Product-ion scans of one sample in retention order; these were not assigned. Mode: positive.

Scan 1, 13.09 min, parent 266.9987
> 70 %: 266.999
≤ 10 %: 250.968, 251.975

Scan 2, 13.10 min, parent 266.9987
> 70 %: 248.253
30–70 %: 176.029, 249.204
10–30 %: 129.128, 145.163, 151.073, 169.107, 181.144, 208.985, 211.166, 221.132, 231.286, 250.915, 256.220
≤ 10 %: 125.076, 177.187, 186.998, 235.237

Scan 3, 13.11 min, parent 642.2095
> 70 %: 355.070
30–70 %: 237.079
10–30 %: 223.063, 267.000, 281.051, 285.009, 299.061, 341.017
≤ 10 %: 221.083, 359.031, 429.097

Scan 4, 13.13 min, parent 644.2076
> 70 %: 595.106
30–70 %: 373.029
10–30 %: 355.124, 357.053, 371.165, 372.011, 447.222, 579.053, 594.197, 609.108
≤ 10 %: 223.104, 224.973, 356.108, 445.140, 446.117

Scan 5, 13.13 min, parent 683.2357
> 70 %: 594.971
30–70 %: 596.092, 625.291, 665.476
10–30 %: 325.775, 340.768, 419.465, 461.124, 477.497, 565.156, 585.602, 597.567, 598.316, 599.167, 601.062, 618.855, 623.230, 624.434, 639.699, 648.054, 652.710, 674.049
≤ 10 %: 462.013, 551.351, 567.255, 582.750, 622.421, 643.073

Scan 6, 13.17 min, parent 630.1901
> 70 %: 355.070
30–70 %: 223.064, 281.051
10–30 %: 266.999, 285.010, 299.060
≤ 10 %: 207.033, 225.043, 341.017, 371.099

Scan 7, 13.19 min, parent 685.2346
> 70 %: 667.591, 668.477
30–70 %: 600.080
10–30 %: 341.048, 430.033, 596.786, 598.117, 603.332, 625.343, 626.578, 627.288, 640.956, 648.826, 666.615
≤ 10 %: 281.174, 337.254, 462.898, 512.108, 600.858, 602.673, 611.522, 615.272, 623.987, 649.678, 650.462, 652.754, 656.194, 658.456

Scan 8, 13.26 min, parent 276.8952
> 70 %: 235.140
30–70 %: 218.172
10–30 %: 219.151
≤ 10 %: 171.149, 207.151, 234.185, 241.241, 258.735

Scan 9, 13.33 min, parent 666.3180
> 70 %: 649.217
30–70 %: 505.080, 547.178, 621.321
10–30 %: 445.125, 462.904, 580.734, 607.323, 637.162, 648.291
≤ 10 %: 487.166, 503.893, 546.563, 581.508, 589.058, 606.573, 631.525, 647.522

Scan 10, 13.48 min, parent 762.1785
> 70 %: 534.969
30–70 %: 149.045, 221.084, 460.951
10–30 %: 147.066, 281.051, 400.984
≤ 10 %: 225.043, 239.095, 285.010, 299.062, 326.965, 341.018, 355.070, 415.036, 418.995

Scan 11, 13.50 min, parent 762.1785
> 70 %: 727.119
30–70 %: 711.064
10–30 %: 726.157

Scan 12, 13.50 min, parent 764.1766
> 70 %: 536.967
30–70 %: 149.045, 221.085
10–30 %: 143.144, 147.065, 160.073, 164.070, 184.073, 259.192, 281.051, 359.382, 401.985, 402.978, 457.234, 462.952, 476.960, 489.088, 534.974, 535.971, 738.572, 746.823
≤ 10 %: 142.952, 215.041, 215.051, 467.460

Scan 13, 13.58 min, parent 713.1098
> 70 %: 625.027
30–70 %: 550.975
10–30 %: 221.015, 491.025, 624.133
≤ 10 %: 223.086, 415.043, 417.002, 489.065, 490.026, 536.990, 549.044, 550.014, 623.024, 627.372

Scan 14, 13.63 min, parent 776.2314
> 70 %: 741.164
30–70 %: 371.058, 429.042, 503.080
10–30 %: 281.015, 355.041, 445.075, 519.157, 740.508
≤ 10 %: 223.019, 297.007, 298.972, 341.047, 389.133, 502.414, 739.527

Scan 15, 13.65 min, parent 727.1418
> 70 %: 668.508, 711.287
10–30 %: 414.328, 415.293, 489.001, 544.558, 623.134, 641.760, 667.165, 669.422, 709.495, 710.654
≤ 10 %: 184.183, 311.340, 508.503, 509.396, 548.984, 551.678, 568.911, 611.134, 642.750, 644.571, 645.307, 682.813, 691.123, 696.772, 708.551, 718.588

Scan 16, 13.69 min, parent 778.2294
> 70 %: 743.151
10–30 %: 355.127, 373.157, 431.135, 447.204, 504.209, 505.162
≤ 10 %: 281.128, 283.068, 297.058, 356.141, 357.200, 371.171, 372.135, 391.251, 429.158, 430.122, 445.082, 446.099, 503.078, 521.162, 741.807

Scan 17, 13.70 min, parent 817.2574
> 70 %: 696.572
30–70 %: 496.379, 695.508, 697.545, 799.727
10–30 %: 184.054, 478.171, 479.498, 497.415, 629.680, 718.941, 724.319, 732.763, 735.666, 757.472, 800.617
≤ 10 %: 265.159, 413.179, 480.501, 595.106, 603.375, 623.595, 645.602, 714.156, 741.236, 751.131, 756.512, 785.413

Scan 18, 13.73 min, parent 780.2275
> 70 %: 745.184
30–70 %: 695.540, 744.486
10–30 %: 373.092, 447.106, 505.222, 506.200, 507.197
≤ 10 %: 281.035, 283.110, 357.061, 358.033, 372.219, 374.134, 429.311, 430.192, 431.112, 432.158, 433.093, 445.182, 446.191, 448.189, 449.168, 504.131, 523.167, 743.164

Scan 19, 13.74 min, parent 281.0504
> 70 %: 263.253
30–70 %: 207.126, 245.269, 264.221
10–30 %: 149.128, 206.186
≤ 10 %: 150.184, 151.177, 205.205, 221.220, 246.266, 267.087

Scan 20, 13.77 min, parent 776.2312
> 70 %: 741.114
30–70 %: 371.100, 445.136, 503.070
10–30 %: 281.058, 355.080, 429.063, 519.228
≤ 10 %: 223.120, 297.070, 341.117, 389.044, 739.800

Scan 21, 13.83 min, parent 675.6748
> 70 %: 184.073
10–30 %: 185.077, 186.078

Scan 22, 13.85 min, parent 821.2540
> 70 %: 761.501
30–70 %: 762.558, 802.437, 803.560
10–30 %: 536.065, 559.095, 703.525, 736.459, 739.225, 763.295, 777.246, 790.419
≤ 10 %: 376.005, 438.348, 449.409, 459.490, 483.395, 617.175, 621.893, 631.918, 665.104, 686.464, 711.637, 747.593, 775.459, 778.053, 785.443, 789.626

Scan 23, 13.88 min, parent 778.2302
> 70 %: 743.043
10–30 %: 431.123, 503.136, 505.089
≤ 10 %: 281.073, 283.132, 299.136, 355.044, 357.021, 371.140, 372.106, 373.081, 429.117, 430.135, 445.171, 446.207, 447.069, 504.193, 519.193, 521.175

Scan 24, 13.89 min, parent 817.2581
> 70 %: 799.675
30–70 %: 696.581, 697.555, 756.913, 757.583, 758.371, 798.620, 800.625
10–30 %: 385.432, 473.412, 528.902, 626.834, 681.341, 695.684, 732.273, 735.133, 742.345, 756.136, 759.299, 767.080, 773.233
≤ 10 %: 353.115, 496.500, 520.480, 561.114, 668.662, 754.767, 791.182

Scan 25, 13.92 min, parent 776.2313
> 70 %: 741.169
30–70 %: 371.038, 503.055
10–30 %: 183.997, 281.071, 297.089, 354.994, 428.972, 445.122, 519.168, 740.348
≤ 10 %: 389.045, 739.236, 757.691, 758.576

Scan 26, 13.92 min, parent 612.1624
> 70 %: 149.045
30–70 %: 147.066, 281.051, 355.070, 400.984, 475.003
10–30 %: 221.084, 223.064, 299.062, 341.017
≤ 10 %: 167.055, 207.032, 225.043, 324.988, 359.029, 418.994, 458.971

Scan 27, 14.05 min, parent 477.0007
> 70 %: 459.292, 460.059
30–70 %: 460.932
10–30 %: 349.217, 390.796, 418.744, 444.256, 458.393
≤ 10 %: 128.986, 199.010, 221.271, 259.081, 293.249, 301.120, 309.257, 310.302, 327.265, 346.201, 347.165, 357.083, 391.879, 392.925, 417.264, 419.472, 432.745, 445.350, 462.014, 468.397

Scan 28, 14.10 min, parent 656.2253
> 70 %: 355.070
10–30 %: 184.073, 221.084, 223.063, 266.997, 281.052, 285.007, 341.018, 359.030
≤ 10 %: 117.017, 128.953, 191.074, 261.243, 292.113, 294.858, 399.945, 461.542, 614.407

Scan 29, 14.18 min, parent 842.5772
> 70 %: 624.337, 721.864, 722.539, 757.675, 829.749
30–70 %: 283.275, 424.384, 560.656, 646.244, 657.607, 662.789, 724.711, 746.285, 768.521, 781.781, 782.443, 783.892, 806.445
10–30 %: 258.853, 323.163, 345.249, 586.438, 739.844, 758.404, 765.917, 785.452, 807.766, 821.698

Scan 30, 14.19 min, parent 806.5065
> 70 %: 588.302, 806.501
30–70 %: 370.170
≤ 10 %: 241.200, 589.146

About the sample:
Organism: Homo sapiens
Preparation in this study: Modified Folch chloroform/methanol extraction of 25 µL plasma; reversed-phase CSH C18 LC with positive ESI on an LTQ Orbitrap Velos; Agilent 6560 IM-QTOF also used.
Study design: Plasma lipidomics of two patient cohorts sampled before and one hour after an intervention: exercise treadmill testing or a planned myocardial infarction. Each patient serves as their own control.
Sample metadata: extract: modified Folch chloroform/methanol; material: plasma; method: LC-MS positive mode, Orbitrap Velos, CSH column
Project: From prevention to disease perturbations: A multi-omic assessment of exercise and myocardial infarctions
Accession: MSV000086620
